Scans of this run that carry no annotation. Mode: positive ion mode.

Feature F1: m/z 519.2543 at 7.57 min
* 519.259 -> 100
* 479.266 -> 76
* 480.269 -> 14
* 517.370 -> 9
* 481.286 -> 8
* 363.170 -> 6
* 307.110 -> 6
* 364.178 -> 5
* 407.980 -> 5
* 402.218 -> 5
* 458.295 -> 5
* 481.354 -> 5
* 487.852 -> 5
* 158.958 -> 4
* 251.043 -> 4
* 457.228 -> 4
* 474.176 -> 4
* 483.938 -> 4
* 478.707 -> 4
* 488.314 -> 4
* 247.093 -> 4
* 143.082 -> 4

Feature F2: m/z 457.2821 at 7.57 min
* 401.223 -> 100
* 345.158 -> 91
* 289.099 -> 74
* 290.100 -> 36
* 213.067 -> 27
* 233.022 -> 24
* 215.021 -> 23
* 426.962 -> 23
* 107.087 -> 22
* 180.924 -> 22
* 344.952 -> 22
* 402.228 -> 21
* 251.117 -> 20
* 455.340 -> 20
* 126.094 -> 19
* 346.167 -> 19
* 381.143 -> 19
* 95.092 -> 19
* 158.961 -> 19
* 316.218 -> 19
* 403.215 -> 19
* 147.129 -> 18

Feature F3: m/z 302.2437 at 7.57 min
* 302.247 -> 100
* 286.216 -> 67
* 287.219 -> 34
* 272.198 -> 33
* 230.151 -> 9
* 212.238 -> 8
* 91.056 -> 6
* 285.717 -> 5
* 270.187 -> 5
* 273.202 -> 5
* 271.198 -> 5
* 44.979 -> 4
* 215.924 -> 4
* 159.106 -> 4
* 202.122 -> 4
* 231.156 -> 4
* 245.185 -> 4
* 95.086 -> 4
* 180.816 -> 4
* 236.919 -> 4
* 146.049 -> 4
* 244.163 -> 4

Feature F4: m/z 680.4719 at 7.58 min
* 495.262 -> 100
* 551.323 -> 55
* 439.200 -> 53
* 552.331 -> 42
* 496.266 -> 39
* 608.393 -> 37
* 383.137 -> 31
* 607.389 -> 24
* 663.451 -> 23
* 327.086 -> 22
* 553.340 -> 22
* 441.206 -> 17
* 609.397 -> 17
* 440.201 -> 16
* 456.186 -> 15
* 384.145 -> 15
* 307.112 -> 14
* 497.262 -> 13
* 157.918 -> 12
* 680.467 -> 11
* 222.154 -> 11
* 91.971 -> 11

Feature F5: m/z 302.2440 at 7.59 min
* 302.243 -> 100
* 286.217 -> 59
* 212.236 -> 39
* 287.219 -> 37
* 185.119 -> 21
* 230.159 -> 21
* 256.161 -> 20
* 122.072 -> 19
* 271.204 -> 19
* 250.125 -> 18
* 272.205 -> 18
* 202.124 -> 17
* 188.096 -> 16
* 242.162 -> 16
* 120.081 -> 16
* 174.087 -> 15
* 213.239 -> 15
* 116.076 -> 15
* 257.176 -> 15
* 120.042 -> 14
* 166.139 -> 14
* 173.096 -> 14

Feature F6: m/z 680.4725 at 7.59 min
* 495.263 -> 100
* 439.206 -> 86
* 551.329 -> 73
* 607.387 -> 47
* 496.265 -> 37
* 383.143 -> 37
* 552.329 -> 35
* 440.195 -> 26
* 608.389 -> 20
* 664.452 -> 19
* 663.446 -> 18
* 677.463 -> 12
* 664.483 -> 11
* 441.219 -> 11
* 678.489 -> 10
* 497.269 -> 9
* 678.437 -> 9
* 341.225 -> 9
* 327.085 -> 8
* 617.493 -> 8
* 495.089 -> 8
* 609.391 -> 8

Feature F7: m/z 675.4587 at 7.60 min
* 675.461 -> 100
* 551.331 -> 44
* 495.265 -> 36
* 663.447 -> 28
* 383.134 -> 27
* 607.379 -> 25
* 318.324 -> 23
* 622.419 -> 22
* 538.411 -> 21
* 598.428 -> 21
* 327.076 -> 21
* 269.124 -> 21
* 274.172 -> 21
* 495.461 -> 20
* 365.291 -> 20
* 606.395 -> 20
* 117.088 -> 19
* 446.011 -> 19
* 435.161 -> 19
* 461.302 -> 19
* 503.222 -> 19
* 537.379 -> 19

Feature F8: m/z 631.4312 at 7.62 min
* 585.438 -> 100
* 233.048 -> 98
* 628.762 -> 95
* 155.048 -> 90
* 345.974 -> 88
* 251.094 -> 85
* 345.091 -> 83
* 629.761 -> 83
* 211.980 -> 80
* 403.227 -> 80
* 250.176 -> 78
* 281.045 -> 75
* 497.270 -> 75
* 583.478 -> 73
* 552.332 -> 72
* 184.890 -> 70
* 252.017 -> 70
* 224.937 -> 68
* 435.186 -> 68
* 127.124 -> 67
* 575.357 -> 65
* 628.393 -> 65

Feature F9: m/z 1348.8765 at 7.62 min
* 685.431 -> 100
* 686.438 -> 53
* 687.445 -> 15
* 688.442 -> 3
* 742.780 -> 3
* 592.246 -> 3
* 669.565 -> 3
* 684.365 -> 2
* 655.240 -> 2
* 703.441 -> 2
* 344.712 -> 2
* 584.868 -> 2
* 854.325 -> 2

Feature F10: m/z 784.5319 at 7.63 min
* 122.098 -> 100
* 123.094 -> 27
* 495.270 -> 24
* 107.070 -> 21
* 124.086 -> 18
* 439.206 -> 15
* 607.384 -> 13
* 383.132 -> 12
* 64.941 -> 11
* 87.982 -> 11
* 155.065 -> 10
* 254.888 -> 10
* 119.000 -> 10
* 121.089 -> 10
* 313.206 -> 9
* 126.129 -> 9
* 439.344 -> 9
* 251.130 -> 9
* 449.245 -> 9
* 125.097 -> 9
* 507.289 -> 9
* 96.941 -> 8

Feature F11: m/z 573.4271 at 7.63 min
* 573.434 -> 100
* 196.124 -> 31
* 340.259 -> 30
* 571.363 -> 29
* 186.940 -> 27
* 227.947 -> 25
* 331.041 -> 25
* 363.187 -> 24
* 571.468 -> 24
* 442.223 -> 23
* 312.284 -> 23
* 98.057 -> 22
* 446.099 -> 22
* 232.049 -> 22
* 380.157 -> 22
* 125.021 -> 21
* 351.366 -> 21
* 230.157 -> 21
* 423.188 -> 21
* 487.382 -> 21
* 531.520 -> 21
* 332.047 -> 20

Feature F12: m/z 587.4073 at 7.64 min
* 587.412 -> 100
* 519.258 -> 23
* 498.242 -> 11
* 543.382 -> 11
* 301.223 -> 10
* 237.030 -> 10
* 520.261 -> 10
* 383.209 -> 9
* 119.049 -> 9
* 420.330 -> 9
* 439.519 -> 9
* 531.395 -> 9
* 354.683 -> 9
* 541.415 -> 9
* 500.034 -> 8
* 350.255 -> 8
* 337.108 -> 8
* 521.271 -> 8
* 585.339 -> 8
* 197.134 -> 7
* 496.254 -> 7
* 583.332 -> 7

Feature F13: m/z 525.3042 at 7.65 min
* 525.305 -> 100
* 275.117 -> 58
* 229.149 -> 31
* 277.173 -> 16
* 227.884 -> 16
* 229.190 -> 15
* 425.421 -> 15
* 151.892 -> 15
* 483.374 -> 15
* 235.133 -> 14
* 145.098 -> 14
* 153.128 -> 13
* 282.828 -> 13
* 482.273 -> 13
* 410.323 -> 12
* 228.906 -> 12
* 258.223 -> 12
* 184.888 -> 12
* 207.127 -> 12
* 271.332 -> 12
* 276.126 -> 12
* 343.338 -> 12

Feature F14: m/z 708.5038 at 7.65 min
* 495.265 -> 100
* 551.339 -> 47
* 439.202 -> 39
* 607.384 -> 39
* 552.339 -> 34
* 664.466 -> 32
* 440.197 -> 26
* 663.449 -> 25
* 706.470 -> 21
* 382.851 -> 20
* 608.369 -> 20
* 383.142 -> 19
* 163.034 -> 19
* 496.263 -> 19
* 384.132 -> 18
* 609.387 -> 18
* 368.348 -> 17
* 597.337 -> 17
* 686.454 -> 16
* 706.433 -> 16
* 664.244 -> 15
* 309.207 -> 15

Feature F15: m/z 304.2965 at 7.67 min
* 212.236 -> 100
* 157.049 -> 37
* 198.135 -> 35
* 215.123 -> 34
* 127.050 -> 32
* 217.011 -> 32
* 286.242 -> 28
* 228.142 -> 27
* 91.060 -> 26
* 272.145 -> 26
* 146.095 -> 24
* 302.232 -> 24
* 248.164 -> 24
* 199.117 -> 22
* 216.138 -> 22
* 212.913 -> 18
* 235.124 -> 18
* 302.146 -> 16
* 194.807 -> 11

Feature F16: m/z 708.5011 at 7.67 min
* 495.264 -> 100
* 439.201 -> 82
* 607.386 -> 68
* 496.284 -> 66
* 551.335 -> 66
* 551.319 -> 53
* 552.328 -> 50
* 705.487 -> 45
* 608.396 -> 41
* 383.135 -> 40
* 496.254 -> 28
* 102.094 -> 25
* 664.430 -> 25
* 338.718 -> 24
* 510.624 -> 24
* 461.463 -> 23
* 553.348 -> 23
* 663.446 -> 21
* 606.517 -> 20
* 147.114 -> 19
* 344.660 -> 19
* 441.306 -> 19

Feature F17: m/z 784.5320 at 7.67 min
* 122.096 -> 100
* 123.098 -> 25
* 124.088 -> 20
* 551.325 -> 18
* 439.192 -> 14
* 107.070 -> 11
* 663.460 -> 10
* 496.278 -> 9
* 685.433 -> 9
* 519.246 -> 9
* 608.425 -> 8
* 686.453 -> 8
* 495.269 -> 8
* 686.414 -> 7
* 75.080 -> 7
* 452.803 -> 6
* 607.391 -> 6
* 608.388 -> 6
* 173.112 -> 6
* 452.299 -> 6
* 505.344 -> 6
* 120.101 -> 5

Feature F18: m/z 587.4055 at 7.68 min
* 587.411 -> 100
* 519.260 -> 39
* 220.174 -> 26
* 472.357 -> 25
* 120.079 -> 25
* 187.117 -> 25
* 548.385 -> 25
* 210.181 -> 22
* 212.098 -> 22
* 584.392 -> 22
* 525.456 -> 22
* 185.135 -> 20
* 381.236 -> 20
* 213.134 -> 20
* 215.123 -> 19
* 520.261 -> 18
* 570.634 -> 18
* 584.342 -> 18
* 543.344 -> 18
* 128.955 -> 17
* 239.149 -> 17
* 318.110 -> 17

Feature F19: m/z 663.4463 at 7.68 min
* 439.202 -> 100
* 495.264 -> 80
* 383.139 -> 69
* 327.077 -> 36
* 551.324 -> 31
* 496.268 -> 29
* 440.205 -> 27
* 384.142 -> 19
* 552.329 -> 11
* 251.046 -> 10
* 607.386 -> 10
* 608.396 -> 9
* 328.080 -> 9
* 497.273 -> 7
* 307.109 -> 6
* 147.116 -> 5
* 329.086 -> 4
* 441.206 -> 3
* 442.206 -> 3
* 663.451 -> 3
* 185.118 -> 2
* 610.401 -> 2

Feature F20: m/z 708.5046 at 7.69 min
* 495.263 -> 100
* 439.193 -> 82
* 551.326 -> 82
* 440.199 -> 59
* 607.394 -> 56
* 496.267 -> 51
* 552.329 -> 37
* 663.451 -> 30
* 383.135 -> 29
* 497.274 -> 20
* 687.487 -> 20
* 608.385 -> 20
* 609.405 -> 20
* 693.328 -> 19
* 669.454 -> 18
* 390.062 -> 18
* 705.894 -> 18
* 706.496 -> 16
* 108.084 -> 16
* 686.432 -> 16
* 253.092 -> 15
* 328.066 -> 15

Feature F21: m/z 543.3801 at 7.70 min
* 543.387 -> 100
* 246.202 -> 15
* 461.151 -> 13
* 221.061 -> 12
* 149.125 -> 11
* 336.257 -> 11
* 374.254 -> 10
* 495.216 -> 10
* 219.174 -> 9
* 237.072 -> 9
* 329.868 -> 9
* 157.064 -> 9
* 366.886 -> 9
* 238.125 -> 8
* 252.937 -> 8
* 313.160 -> 8
* 431.659 -> 8
* 524.507 -> 8
* 341.236 -> 8
* 479.212 -> 8
* 214.164 -> 8
* 493.486 -> 8

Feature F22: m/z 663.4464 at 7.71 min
* 495.264 -> 100
* 439.202 -> 89
* 383.140 -> 79
* 327.077 -> 47
* 551.326 -> 43
* 440.204 -> 40
* 496.265 -> 34
* 384.142 -> 18
* 552.330 -> 18
* 607.386 -> 14
* 497.272 -> 10
* 251.047 -> 6
* 608.388 -> 6
* 147.115 -> 5
* 328.080 -> 5
* 307.105 -> 5
* 441.206 -> 4
* 363.172 -> 3
* 385.145 -> 3
* 663.453 -> 3
* 553.333 -> 2
* 439.267 -> 2

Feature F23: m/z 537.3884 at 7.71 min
* 498.299 -> 100
* 535.311 -> 68
* 495.347 -> 63
* 63.966 -> 55
* 522.431 -> 55
* 235.045 -> 53
* 535.263 -> 48
* 371.276 -> 45
* 149.091 -> 44
* 111.116 -> 42
* 174.148 -> 42
* 251.045 -> 42
* 534.308 -> 42
* 243.120 -> 41
* 262.794 -> 41
* 269.078 -> 41
* 281.203 -> 41
* 369.224 -> 41
* 408.772 -> 41
* 488.345 -> 41
* 144.974 -> 39
* 177.113 -> 39

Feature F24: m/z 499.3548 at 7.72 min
* 499.357 -> 100
* 201.945 -> 15
* 405.652 -> 12
* 284.809 -> 12
* 159.971 -> 12
* 496.467 -> 12
* 149.132 -> 11
* 441.213 -> 11
* 184.889 -> 11
* 395.181 -> 10
* 169.971 -> 10
* 497.376 -> 10
* 219.083 -> 9
* 428.152 -> 9
* 497.186 -> 9
* 445.750 -> 9
* 496.498 -> 9
* 416.247 -> 9
* 199.151 -> 8
* 213.934 -> 8
* 233.114 -> 8
* 246.106 -> 8

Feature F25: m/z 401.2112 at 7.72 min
* 258.194 -> 100
* 352.673 -> 100
* 353.170 -> 94
* 264.032 -> 89
* 220.981 -> 86
* 222.015 -> 86
* 276.143 -> 86
* 346.658 -> 86
* 191.144 -> 81
* 280.093 -> 81
* 262.040 -> 80
* 331.203 -> 80
* 135.086 -> 78
* 246.931 -> 77
* 265.035 -> 77
* 398.345 -> 75
* 266.043 -> 73
* 193.061 -> 72
* 283.268 -> 72
* 185.124 -> 69
* 210.028 -> 69
* 246.087 -> 69

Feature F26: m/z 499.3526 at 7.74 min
* 499.358 -> 100
* 243.099 -> 25
* 65.916 -> 23
* 90.977 -> 22
* 109.103 -> 20
* 184.889 -> 19
* 158.968 -> 19
* 289.911 -> 18
* 145.115 -> 17
* 410.803 -> 17
* 189.157 -> 16
* 344.213 -> 16
* 107.083 -> 16
* 152.956 -> 16
* 382.162 -> 16
* 497.343 -> 16
* 369.216 -> 15
* 497.410 -> 15
* 252.188 -> 15
* 317.157 -> 15
* 447.290 -> 15
* 168.914 -> 15

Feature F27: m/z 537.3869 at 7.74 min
* 330.089 -> 100
* 109.101 -> 68
* 494.363 -> 67
* 269.855 -> 63
* 329.092 -> 60
* 489.802 -> 56
* 311.170 -> 52
* 363.789 -> 52
* 391.156 -> 52
* 498.287 -> 52
* 184.886 -> 51
* 184.989 -> 49
* 448.005 -> 49
* 372.020 -> 46
* 520.450 -> 46
* 535.404 -> 46
* 287.814 -> 44
* 127.034 -> 43
* 495.323 -> 43
* 199.089 -> 42
* 271.147 -> 41
* 497.279 -> 41

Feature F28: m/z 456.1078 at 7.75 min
* 176.155 -> 100
* 184.910 -> 84
* 238.995 -> 82
* 193.149 -> 79
* 454.355 -> 77
* 321.753 -> 75
* 375.368 -> 75
* 163.156 -> 73
* 201.953 -> 71
* 235.054 -> 70
* 436.038 -> 70
* 241.924 -> 66
* 227.202 -> 61
* 402.244 -> 61
* 345.159 -> 57
* 388.162 -> 57
* 145.003 -> 55
* 184.886 -> 55
* 398.214 -> 55
* 270.189 -> 54
* 289.092 -> 54
* 454.318 -> 52

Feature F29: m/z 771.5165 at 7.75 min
* 108.081 -> 100
* 685.436 -> 37
* 109.076 -> 28
* 771.511 -> 16
* 551.322 -> 11
* 768.469 -> 11
* 496.281 -> 10
* 439.244 -> 10
* 196.966 -> 9
* 495.264 -> 9
* 503.316 -> 9
* 254.923 -> 9
* 445.275 -> 9
* 93.056 -> 9
* 418.025 -> 8
* 473.080 -> 8
* 767.418 -> 8
* 769.857 -> 8
* 109.079 -> 8
* 686.467 -> 8
* 220.177 -> 8
* 435.219 -> 8

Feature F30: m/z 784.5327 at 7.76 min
* 122.097 -> 100
* 124.087 -> 20
* 495.260 -> 20
* 123.093 -> 13
* 607.388 -> 8
* 551.325 -> 8
* 439.201 -> 8
* 107.074 -> 7
* 552.341 -> 6
* 72.961 -> 5
* 125.096 -> 4
* 552.315 -> 4
* 475.207 -> 4
* 418.475 -> 4
* 663.435 -> 4
* 187.082 -> 4
* 598.144 -> 4
* 78.112 -> 4
* 266.244 -> 4
* 301.140 -> 4
* 175.137 -> 4
* 608.379 -> 4

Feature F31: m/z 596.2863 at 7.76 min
* 596.292 -> 100
* 594.289 -> 19
* 593.290 -> 10
* 201.966 -> 8
* 177.113 -> 7
* 183.085 -> 7
* 589.124 -> 7
* 530.096 -> 6
* 243.120 -> 6
* 301.129 -> 6
* 589.873 -> 6
* 152.107 -> 6
* 350.068 -> 6
* 500.163 -> 6
* 242.162 -> 5
* 366.337 -> 5
* 116.018 -> 5
* 123.116 -> 5
* 213.134 -> 5
* 555.375 -> 5
* 241.135 -> 5
* 312.287 -> 5

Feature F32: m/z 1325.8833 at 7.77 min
* 663.448 -> 100
* 495.264 -> 73
* 551.323 -> 69
* 607.387 -> 62
* 608.390 -> 40
* 664.454 -> 34
* 496.263 -> 28
* 665.458 -> 27
* 552.329 -> 23
* 439.197 -> 16
* 497.281 -> 9
* 663.539 -> 9
* 457.159 -> 8
* 226.947 -> 7
* 609.396 -> 7
* 649.861 -> 7
* 610.828 -> 7
* 661.860 -> 7
* 343.132 -> 7
* 625.839 -> 7
* 669.489 -> 7
* 607.139 -> 6

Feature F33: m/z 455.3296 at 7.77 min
* 455.335 -> 100
* 149.142 -> 40
* 153.096 -> 35
* 453.502 -> 33
* 186.089 -> 32
* 179.110 -> 31
* 250.140 -> 31
* 157.094 -> 29
* 289.105 -> 29
* 452.447 -> 28
* 340.251 -> 28
* 356.266 -> 28
* 423.301 -> 27
* 335.207 -> 26
* 147.117 -> 25
* 114.100 -> 25
* 389.001 -> 24
* 345.159 -> 23
* 413.255 -> 23
* 289.193 -> 22
* 452.308 -> 22
* 184.894 -> 21

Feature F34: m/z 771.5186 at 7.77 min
* 108.081 -> 100
* 109.078 -> 48
* 551.319 -> 41
* 685.439 -> 40
* 686.446 -> 28
* 537.316 -> 25
* 495.259 -> 23
* 666.329 -> 21
* 438.288 -> 21
* 685.430 -> 21
* 98.961 -> 18
* 188.036 -> 18
* 474.141 -> 17
* 769.507 -> 17
* 217.022 -> 16
* 281.817 -> 16
* 712.647 -> 16
* 107.886 -> 15
* 296.896 -> 15
* 256.195 -> 14
* 135.085 -> 13
* 608.405 -> 13

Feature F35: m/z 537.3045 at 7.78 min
* 537.308 -> 100
* 535.355 -> 10
* 329.093 -> 5
* 331.134 -> 4
* 161.131 -> 4
* 314.210 -> 4
* 127.034 -> 4
* 349.168 -> 4
* 423.293 -> 4
* 455.004 -> 4
* 535.209 -> 4
* 107.902 -> 4
* 484.446 -> 3
* 495.360 -> 3
* 127.097 -> 3
* 364.188 -> 3
* 479.247 -> 3
* 497.259 -> 3
* 297.813 -> 3
* 534.326 -> 3
* 335.247 -> 3
* 370.176 -> 3

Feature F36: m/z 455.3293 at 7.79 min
* 455.330 -> 100
* 361.012 -> 44
* 192.011 -> 36
* 123.116 -> 33
* 208.019 -> 32
* 452.431 -> 32
* 185.064 -> 30
* 163.820 -> 30
* 361.996 -> 29
* 182.891 -> 28
* 209.045 -> 28
* 228.924 -> 28
* 346.084 -> 28
* 359.005 -> 27
* 393.000 -> 27
* 129.070 -> 26
* 339.004 -> 26
* 186.000 -> 25
* 208.045 -> 25
* 238.112 -> 24
* 406.016 -> 24
* 397.257 -> 24

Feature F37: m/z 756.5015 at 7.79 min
* 94.065 -> 100
* 685.433 -> 83
* 686.437 -> 54
* 753.754 -> 31
* 425.331 -> 30
* 439.210 -> 28
* 687.443 -> 28
* 712.393 -> 27
* 381.248 -> 27
* 496.285 -> 27
* 133.087 -> 26
* 462.220 -> 26
* 692.128 -> 25
* 264.931 -> 24
* 617.829 -> 24
* 647.452 -> 24
* 754.857 -> 23
* 253.070 -> 22
* 358.852 -> 22
* 462.725 -> 22
* 609.599 -> 22
* 754.468 -> 22

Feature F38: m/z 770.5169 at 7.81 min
* 108.081 -> 100
* 109.076 -> 49
* 686.431 -> 28
* 551.328 -> 26
* 685.437 -> 23
* 439.240 -> 20
* 505.484 -> 16
* 608.396 -> 15
* 221.156 -> 15
* 439.294 -> 14
* 108.109 -> 14
* 106.083 -> 13
* 444.763 -> 13
* 495.267 -> 13
* 495.412 -> 13
* 575.495 -> 13
* 107.073 -> 13
* 228.194 -> 13
* 650.446 -> 13
* 737.495 -> 12
* 230.987 -> 12
* 269.869 -> 12

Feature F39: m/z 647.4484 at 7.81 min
* 647.453 -> 100
* 147.116 -> 57
* 235.054 -> 43
* 291.113 -> 32
* 293.126 -> 32
* 186.973 -> 32
* 347.181 -> 31
* 207.099 -> 30
* 172.932 -> 30
* 52.977 -> 28
* 643.907 -> 27
* 89.971 -> 26
* 121.014 -> 26
* 569.385 -> 26
* 628.757 -> 26
* 243.099 -> 25
* 348.170 -> 25
* 133.097 -> 24
* 645.457 -> 24
* 603.401 -> 24
* 226.956 -> 23
* 292.108 -> 23

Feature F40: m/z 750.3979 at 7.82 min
* 709.378 -> 100
* 710.383 -> 53
* 685.431 -> 39
* 686.440 -> 30
* 694.365 -> 25
* 693.352 -> 24
* 695.385 -> 21
* 711.378 -> 18
* 695.350 -> 17
* 712.393 -> 17
* 557.231 -> 16
* 423.277 -> 15
* 486.319 -> 14
* 653.315 -> 14
* 159.139 -> 14
* 317.064 -> 13
* 691.419 -> 13
* 693.410 -> 13
* 705.145 -> 13
* 401.183 -> 12
* 556.080 -> 12
* 335.073 -> 12

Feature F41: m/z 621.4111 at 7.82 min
* 621.416 -> 100
* 478.290 -> 33
* 619.426 -> 28
* 242.958 -> 25
* 619.500 -> 25
* 239.001 -> 23
* 505.309 -> 22
* 117.090 -> 21
* 572.405 -> 21
* 116.046 -> 19
* 581.738 -> 19
* 614.411 -> 19
* 439.211 -> 18
* 618.434 -> 18
* 617.859 -> 18
* 408.045 -> 18
* 377.186 -> 17
* 409.095 -> 17
* 340.358 -> 16
* 409.159 -> 16
* 531.327 -> 15
* 408.370 -> 15

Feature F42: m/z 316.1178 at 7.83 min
* 260.058 -> 100
* 262.053 -> 66
* 154.017 -> 63
* 126.012 -> 57
* 197.081 -> 53
* 168.086 -> 44
* 300.231 -> 44
* 301.235 -> 43
* 119.085 -> 41
* 232.052 -> 40
* 224.144 -> 39
* 211.076 -> 39
* 155.013 -> 38
* 168.051 -> 38
* 107.057 -> 37
* 141.029 -> 37
* 174.096 -> 37
* 79.965 -> 36
* 120.049 -> 36
* 194.091 -> 35
* 217.039 -> 35
* 218.059 -> 35

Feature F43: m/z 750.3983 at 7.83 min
* 709.379 -> 100
* 711.381 -> 50
* 710.384 -> 49
* 685.438 -> 27
* 693.350 -> 23
* 712.373 -> 17
* 686.440 -> 13
* 695.347 -> 9
* 694.349 -> 8
* 521.207 -> 8
* 653.319 -> 7
* 488.189 -> 7
* 333.066 -> 7
* 387.216 -> 7
* 487.190 -> 7
* 253.080 -> 7
* 265.201 -> 6
* 144.072 -> 5
* 687.432 -> 5
* 488.984 -> 5
* 272.166 -> 5
* 655.321 -> 5

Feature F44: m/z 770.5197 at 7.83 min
* 108.081 -> 100
* 686.436 -> 28
* 685.442 -> 22
* 109.080 -> 19
* 496.253 -> 17
* 551.329 -> 14
* 687.473 -> 13
* 299.120 -> 12
* 767.483 -> 12
* 110.078 -> 10
* 408.278 -> 10
* 83.097 -> 10
* 552.337 -> 10
* 641.443 -> 10
* 108.929 -> 9
* 206.962 -> 9
* 294.129 -> 9
* 466.309 -> 9
* 383.140 -> 9
* 327.080 -> 8
* 505.279 -> 8
* 699.475 -> 8

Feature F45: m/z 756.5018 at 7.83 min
* 685.439 -> 100
* 712.378 -> 77
* 94.066 -> 54
* 686.442 -> 40
* 696.350 -> 33
* 535.321 -> 27
* 607.402 -> 20
* 711.378 -> 20
* 713.375 -> 18
* 522.223 -> 17
* 536.326 -> 17
* 724.346 -> 16
* 344.317 -> 16
* 722.412 -> 16
* 409.768 -> 15
* 94.084 -> 15
* 597.227 -> 15
* 752.992 -> 15
* 95.070 -> 15
* 628.623 -> 14
* 688.459 -> 14
* 754.472 -> 14

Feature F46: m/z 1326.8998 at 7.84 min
* 663.455 -> 100
* 607.393 -> 68
* 551.328 -> 62
* 495.264 -> 57
* 664.455 -> 49
* 552.329 -> 31
* 608.393 -> 23
* 496.270 -> 22
* 665.464 -> 15
* 497.278 -> 13
* 439.198 -> 12
* 609.399 -> 11
* 440.197 -> 7
* 553.319 -> 7
* 363.164 -> 7
* 610.406 -> 6
* 327.072 -> 5
* 607.487 -> 5
* 353.882 -> 4
* 627.865 -> 4
* 462.761 -> 4
* 382.338 -> 4

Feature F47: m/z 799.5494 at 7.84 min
* 136.113 -> 100
* 137.110 -> 25
* 685.451 -> 14
* 134.093 -> 12
* 495.256 -> 11
* 686.421 -> 9
* 607.368 -> 9
* 797.540 -> 8
* 138.087 -> 8
* 474.324 -> 8
* 108.078 -> 7
* 120.951 -> 7
* 685.400 -> 6
* 182.784 -> 6
* 608.241 -> 6
* 139.042 -> 6
* 389.862 -> 6
* 552.178 -> 6
* 580.424 -> 6
* 262.159 -> 6
* 465.815 -> 6
* 134.077 -> 6

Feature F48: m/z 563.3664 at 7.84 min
* 563.374 -> 100
* 561.373 -> 29
* 181.023 -> 23
* 327.088 -> 22
* 561.864 -> 22
* 232.863 -> 20
* 179.076 -> 20
* 237.122 -> 19
* 109.103 -> 17
* 145.060 -> 16
* 347.182 -> 16
* 403.291 -> 16
* 554.332 -> 16
* 561.388 -> 16
* 386.964 -> 15
* 482.120 -> 15
* 520.546 -> 15
* 523.830 -> 15
* 470.060 -> 15
* 211.022 -> 14
* 350.054 -> 14
* 392.043 -> 14

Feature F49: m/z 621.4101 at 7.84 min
* 621.414 -> 100
* 619.422 -> 30
* 332.049 -> 24
* 470.923 -> 23
* 581.328 -> 22
* 618.419 -> 20
* 279.098 -> 19
* 424.384 -> 19
* 246.012 -> 19
* 299.038 -> 18
* 400.191 -> 18
* 205.938 -> 17
* 364.265 -> 17
* 500.743 -> 17
* 619.900 -> 17
* 173.128 -> 17
* 577.342 -> 17
* 195.096 -> 16
* 280.157 -> 16
* 497.275 -> 16
* 593.346 -> 16
* 305.234 -> 16

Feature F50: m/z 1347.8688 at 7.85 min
* 685.436 -> 100
* 686.439 -> 40
* 687.442 -> 11

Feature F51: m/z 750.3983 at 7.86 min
* 709.381 -> 100
* 711.379 -> 59
* 710.384 -> 47
* 712.387 -> 17
* 685.431 -> 14
* 693.350 -> 14
* 695.347 -> 12
* 686.437 -> 7
* 694.355 -> 6
* 487.177 -> 6
* 653.310 -> 6
* 691.415 -> 4
* 387.209 -> 4
* 632.436 -> 4
* 631.434 -> 4
* 317.047 -> 4
* 488.178 -> 4
* 269.106 -> 4
* 489.200 -> 3
* 331.142 -> 3
* 713.383 -> 3
* 603.444 -> 3

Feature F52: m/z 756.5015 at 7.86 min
* 685.432 -> 100
* 712.384 -> 93
* 94.065 -> 36
* 687.444 -> 32
* 686.434 -> 32
* 711.388 -> 31
* 713.386 -> 25
* 495.287 -> 23
* 697.471 -> 21
* 647.433 -> 20
* 714.382 -> 19
* 495.245 -> 18
* 706.542 -> 17
* 420.102 -> 16
* 749.898 -> 16
* 608.408 -> 15
* 454.165 -> 15
* 532.365 -> 15
* 566.161 -> 15
* 692.417 -> 14
* 95.076 -> 14
* 318.093 -> 14

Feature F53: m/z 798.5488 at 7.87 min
* 136.112 -> 100
* 137.107 -> 42
* 686.425 -> 16
* 138.058 -> 16
* 795.540 -> 14
* 552.304 -> 12
* 685.439 -> 11
* 622.251 -> 11
* 117.876 -> 10
* 392.350 -> 10
* 120.083 -> 9
* 134.085 -> 9
* 433.689 -> 9
* 121.093 -> 9
* 125.074 -> 9
* 439.224 -> 9
* 327.084 -> 8
* 439.403 -> 8
* 624.418 -> 8
* 133.079 -> 8
* 288.142 -> 8
* 106.062 -> 8

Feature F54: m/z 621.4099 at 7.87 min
* 621.417 -> 100
* 619.365 -> 20
* 619.444 -> 18
* 349.198 -> 18
* 101.064 -> 15
* 444.860 -> 15
* 518.151 -> 14
* 465.304 -> 14
* 291.286 -> 13
* 174.125 -> 12
* 295.133 -> 12
* 411.115 -> 12
* 139.073 -> 12
* 347.245 -> 12
* 619.411 -> 12
* 189.083 -> 11
* 199.162 -> 11
* 370.077 -> 11
* 460.776 -> 11
* 538.799 -> 11
* 539.169 -> 11
* 297.731 -> 11

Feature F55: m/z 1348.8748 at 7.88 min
* 685.435 -> 100
* 686.439 -> 48
* 687.442 -> 11

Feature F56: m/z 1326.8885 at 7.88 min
* 663.452 -> 100
* 607.389 -> 70
* 495.263 -> 66
* 551.327 -> 63
* 664.455 -> 60
* 608.395 -> 34
* 552.331 -> 30
* 496.268 -> 20
* 439.199 -> 17
* 609.398 -> 13
* 665.452 -> 8
* 610.401 -> 6
* 497.274 -> 6
* 553.334 -> 6
* 440.198 -> 5
* 327.067 -> 4
* 666.467 -> 3
* 552.250 -> 3
* 554.332 -> 2
* 421.690 -> 2
* 663.555 -> 2
* 289.837 -> 2

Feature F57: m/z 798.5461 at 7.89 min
* 136.112 -> 100
* 137.109 -> 39
* 685.427 -> 21
* 134.092 -> 15
* 551.328 -> 12
* 686.446 -> 12
* 495.274 -> 11
* 552.334 -> 10
* 796.556 -> 10
* 608.406 -> 10
* 795.542 -> 10
* 758.024 -> 10
* 607.383 -> 9
* 138.043 -> 9
* 121.043 -> 9
* 137.899 -> 9
* 516.855 -> 9
* 564.258 -> 9
* 686.426 -> 9
* 122.085 -> 8
* 50.971 -> 8
* 779.618 -> 8

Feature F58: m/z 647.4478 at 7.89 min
* 647.456 -> 100
* 147.118 -> 51
* 347.190 -> 51
* 441.298 -> 47
* 291.118 -> 38
* 235.048 -> 35
* 468.296 -> 32
* 645.509 -> 31
* 292.118 -> 29
* 137.006 -> 28
* 247.992 -> 28
* 479.261 -> 28
* 348.176 -> 26
* 442.308 -> 26
* 480.246 -> 25
* 156.135 -> 24
* 345.415 -> 23
* 621.863 -> 23
* 189.118 -> 22
* 309.119 -> 22
* 474.311 -> 22
* 644.430 -> 22

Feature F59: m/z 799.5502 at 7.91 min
* 136.112 -> 100
* 137.107 -> 47
* 685.439 -> 21
* 685.427 -> 21
* 495.271 -> 18
* 138.104 -> 15
* 796.527 -> 14
* 551.317 -> 13
* 140.150 -> 12
* 497.275 -> 11
* 122.085 -> 10
* 584.362 -> 10
* 139.049 -> 10
* 466.312 -> 9
* 134.119 -> 9
* 596.910 -> 9
* 795.055 -> 9
* 797.054 -> 8
* 118.930 -> 8
* 467.801 -> 8
* 116.016 -> 8
* 688.435 -> 8

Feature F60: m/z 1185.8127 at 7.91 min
* 523.376 -> 100
* 685.439 -> 61
* 524.380 -> 52
* 686.437 -> 30
* 525.387 -> 18
* 310.121 -> 13
* 294.200 -> 12
* 529.487 -> 11
* 500.382 -> 10
* 463.317 -> 9
* 469.546 -> 9
* 576.097 -> 9
* 688.430 -> 9
* 497.204 -> 9
* 731.431 -> 9
* 109.101 -> 9
* 854.568 -> 9
* 454.776 -> 9
* 527.416 -> 9
* 590.648 -> 9
* 306.908 -> 9
* 473.747 -> 9

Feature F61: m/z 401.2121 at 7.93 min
* 191.139 -> 100
* 264.032 -> 75
* 352.672 -> 74
* 147.115 -> 72
* 222.016 -> 71
* 265.043 -> 67
* 210.031 -> 66
* 208.035 -> 57
* 278.077 -> 55
* 345.164 -> 52
* 265.927 -> 50
* 353.672 -> 49
* 207.896 -> 46
* 287.956 -> 46
* 117.069 -> 43
* 253.103 -> 43
* 148.119 -> 42
* 192.106 -> 42
* 232.033 -> 42
* 236.849 -> 42
* 312.130 -> 42
* 345.016 -> 42

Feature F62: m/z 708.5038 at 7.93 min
* 495.266 -> 100
* 551.326 -> 91
* 607.392 -> 40
* 439.204 -> 37
* 608.397 -> 33
* 687.477 -> 29
* 688.486 -> 29
* 327.072 -> 28
* 552.324 -> 28
* 705.514 -> 25
* 663.443 -> 25
* 609.744 -> 20
* 690.416 -> 20
* 496.265 -> 20
* 706.151 -> 20
* 706.496 -> 19
* 592.222 -> 18
* 383.147 -> 17
* 647.417 -> 17
* 669.453 -> 15
* 706.955 -> 15
* 382.431 -> 15

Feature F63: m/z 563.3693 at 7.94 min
* 563.373 -> 100
* 561.385 -> 37
* 560.376 -> 24
* 355.119 -> 21
* 170.930 -> 19
* 240.966 -> 18
* 198.083 -> 18
* 163.080 -> 18
* 340.171 -> 17
* 375.164 -> 16
* 512.134 -> 16
* 136.110 -> 15
* 523.306 -> 15
* 479.244 -> 15
* 222.954 -> 14
* 276.121 -> 14
* 257.025 -> 14
* 331.208 -> 14
* 151.076 -> 14
* 184.889 -> 13
* 242.116 -> 13
* 548.452 -> 13

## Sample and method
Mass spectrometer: maXis
Dose: 10 µM
Run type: standard
Extract: methanol
Dataset: NIH Pharmacologically Active Library
Repository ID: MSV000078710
